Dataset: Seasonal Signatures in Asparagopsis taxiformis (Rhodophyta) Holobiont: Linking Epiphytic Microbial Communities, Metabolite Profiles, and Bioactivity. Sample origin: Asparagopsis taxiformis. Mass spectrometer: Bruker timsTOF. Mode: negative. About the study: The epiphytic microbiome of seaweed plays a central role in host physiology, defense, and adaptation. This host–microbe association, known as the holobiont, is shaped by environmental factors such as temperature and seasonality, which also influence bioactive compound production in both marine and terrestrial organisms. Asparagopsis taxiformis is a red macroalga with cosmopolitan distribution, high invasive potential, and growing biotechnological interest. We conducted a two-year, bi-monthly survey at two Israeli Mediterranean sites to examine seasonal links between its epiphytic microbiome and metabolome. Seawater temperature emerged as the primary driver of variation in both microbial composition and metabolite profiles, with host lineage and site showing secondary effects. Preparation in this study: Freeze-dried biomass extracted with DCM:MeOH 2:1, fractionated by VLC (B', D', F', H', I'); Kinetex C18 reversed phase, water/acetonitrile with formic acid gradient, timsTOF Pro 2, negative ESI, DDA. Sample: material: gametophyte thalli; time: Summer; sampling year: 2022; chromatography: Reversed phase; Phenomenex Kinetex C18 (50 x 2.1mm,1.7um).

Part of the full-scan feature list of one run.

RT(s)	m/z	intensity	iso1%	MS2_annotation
451	213.1861	1.4e4	-
451	337.2059	4.7e3	-
452	276.7995	2.7e4	-
452	738.9259	4.9e3	-
453	716.9440	2.6e4	23
453	844.8562	8.2e3	26
453	796.8707	6.3e3	22
453	816.8692	4.6e3	35
454	280.8280	6.0e3	-
456	569.6223	5.9e3	-
460	297.2440	2.8e4	20
460	473.2828	1.2e4	30
460	393.2648	5.8e3	25
461	876.8017	7.0e3	27
465	299.2020	5.0e4	18
465	768.8716	7.1e3	27
467	289.0098	1.1e4	-
470	447.1379	1.2e4	24
471	184.8638	5.7e3	-
472	233.1550	2.3e4	19
472	609.0140	1.0e4	28
472	239.2020	9.4e3	-
473	255.2333	5.2e4	16
480	227.2019	6.9e5	15
481	491.3229	3.1e4	26
481	551.3443	2.6e4	32
481	513.3047	9.0e3	20
481	351.7808	5.6e3	-
481	353.7790	5.4e3	-
481	527.3000	5.0e3	-
481	537.3287	4.5e3	-
483	840.8250	9.0e3	21
486	250.1452	9.0e3	-
486	486.9717	4.3e3	-
489	485.0774	1.1e4	20
489	483.0806	7.4e3	-
494	784.9468	7.7e3	25
494	748.9700	6.0e3	32
494	770.8837	4.5e3	-
497	205.1599	2.3e5	16
497	311.2595	6.8e3	24
499	253.2175	1.7e5	18
499	281.2489	1.3e4	21
502	291.1969	2.0e4	22
503	535.1696	9.4e3	25
503	499.1928	4.2e3	-
506	635.2817	6.6e3	-
507	241.2176	2.6e5	16
507	465.3139	3.2e4	29
507	431.6890	1.1e4	-
507	433.6866	6.8e3	-
509	872.8513	1.5e4	24
509	908.8282	1.2e4	25
509	742.9599	7.9e3	20
509	778.9366	6.4e3	22
511	414.9066	1.5e4	-
511	800.8974	1.0e4	-
511	764.9204	8.7e3	-
511	802.8947	7.0e3	26
511	1000.7623	4.3e3	-
511	892.8326	4.1e3	-
512	279.2333	7.2e4	22
512	353.3064	2.9e4	27
513	331.0569	4.6e3	-
515	538.8114	6.8e3	-
515	536.8144	6.3e3	-
515	433.3323	5.7e3	-
515	540.8094	4.6e3	-
518	301.2174	2.5e4	23
520	509.5999	4.1e3	-
521	439.3066	1.2e4	26
522	770.8861	1.1e4	23
522	734.9099	1.1e4	22
523	690.2837	7.2e3	36
523	307.1958	4.7e3	-
525	305.1977	6.3e4	-
526	267.2331	4.8e4	18
526	351.2906	1.6e4	27
526	412.3431	1.4e4	28
526	352.3222	1.4e4	28
528	534.2452	8.2e3	31
528	341.2703	4.7e3	-
528	689.1680	4.2e3	-
529	517.2299	1.6e4	25
529	553.2061	1.1e4	31
529	597.2327	8.5e3	32
529	563.2354	6.9e3	-
529	645.1422	4.9e3	-
529	561.2561	4.8e3	-
529	577.2505	4.2e3	-
531	372.9634	1.4e4	-
531	370.9649	6.9e3	-
531	428.3384	4.7e3	-
532	467.2316	4.6e3	39
534	649.2973	1.4e4	-
535	802.9125	1.1e4	26
535	728.9450	8.1e3	-
535	439.1716	7.0e3	-
535	701.3275	6.8e3	23
535	894.8473	4.4e3	-
537	255.2333	6.6e6	17
537	585.5284	5.0e4	44
537	533.4551	1.3e4	-
537	337.2365	9.9e3	-
537	323.2210	9.1e3	-
537	295.2260	8.2e3	-
537	561.4380	8.0e3	-
537	663.5055	8.0e3	-
537	313.1921	6.5e3	-
537	345.0725	6.5e3	-
537	255.7122	6.1e3	-
537	729.6249	5.4e3	56
537	236.9162	4.6e3	-
537	758.9113	4.1e3	-
540	590.4462	4.2e3	-
542	355.3224	2.5e4	25	C22H43O3-
546	303.2332	3.9e4	24
546	796.9013	4.9e3	-
548	281.2487	8.2e5	20
550	655.4211	7.7e4	44
550	691.3974	2.0e4	-
550	477.3581	1.8e4	35
550	295.2645	1.3e4	21
550	611.5433	1.0e4	46
550	331.0566	7.8e3	-
552	358.2501	1.0e4	-
552	434.2463	8.2e3	-
552	461.3634	7.2e3	-
552	432.2484	7.2e3	-
552	470.2228	6.2e3	-
556	126.9050	2.1e6	-
556	695.3119	1.6e5	38
556	172.9105	6.4e4	-
556	681.2965	5.2e4	35
556	730.9600	2.8e4	25
556	766.9359	2.0e4	25
556	890.8182	1.2e4	25
556	186.9262	1.1e4	-
556	776.9646	1.0e4	26
556	858.8719	9.7e3	23
556	760.9253	8.3e3	-
556	671.2672	6.5e3	-
556	926.7931	6.3e3	-
556	499.3641	5.4e3	-
556	790.9811	4.6e3	-
558	288.7787	3.4e4	-
558	290.7758	1.2e4	-
558	479.0985	6.1e3	-
558	443.1225	5.7e3	-
558	545.2609	5.3e3	-
558	455.2728	4.6e3	-
560	782.8870	8.2e3	-
560	784.8840	5.8e3	-
560	818.8632	4.9e3	-
560	820.8610	4.4e3	-
560	481.0959	4.2e3	-
561	444.2444	1.3e4	-
561	307.2645	1.2e4	22
561	510.2621	4.3e3	36
563	468.2889	1.2e4	39
563	574.4515	5.5e3	-
565	269.2487	5.7e5	18
565	445.2394	2.1e4	27
565	599.5436	1.1e4	43
567	443.2420	4.2e4	-
567	548.2605	1.0e4	-
567	575.2716	7.4e3	-
567	621.2769	6.4e3	-
567	611.2481	4.5e3	-
569	407.2654	1.2e5	28
569	467.2866	3.6e4	-
569	491.3736	2.7e4	32
569	453.2707	2.6e4	35
569	577.2504	1.4e4	29
569	591.2663	5.6e3	-
569	550.2395	5.3e3	-
569	531.2448	4.6e3	-
571	479.3738	1.9e5	33
571	465.3582	3.1e4	32
571	658.2769	1.7e4	30
571	672.2924	1.2e4	33
571	305.2482	5.5e3	-
573	242.1763	1.4e4	-
573	649.2976	5.6e3	-
575	499.0925	2.0e4	-
575	545.0981	1.9e4	-
575	559.1133	1.3e4	-
575	497.0957	1.2e4	-
575	547.0953	1.2e4	-
575	501.0896	1.2e4	-
575	543.1021	1.1e4	-
575	591.4308	5.8e3	-
575	659.0049	5.3e3	-
576	765.4821	4.7e3	-
578	390.3375	3.6e4	31
578	453.3250	2.2e4	32
578	436.3432	2.2e4	-
578	419.3278	1.2e4	-
578	463.3534	9.7e3	-
578	552.2112	8.2e3	-
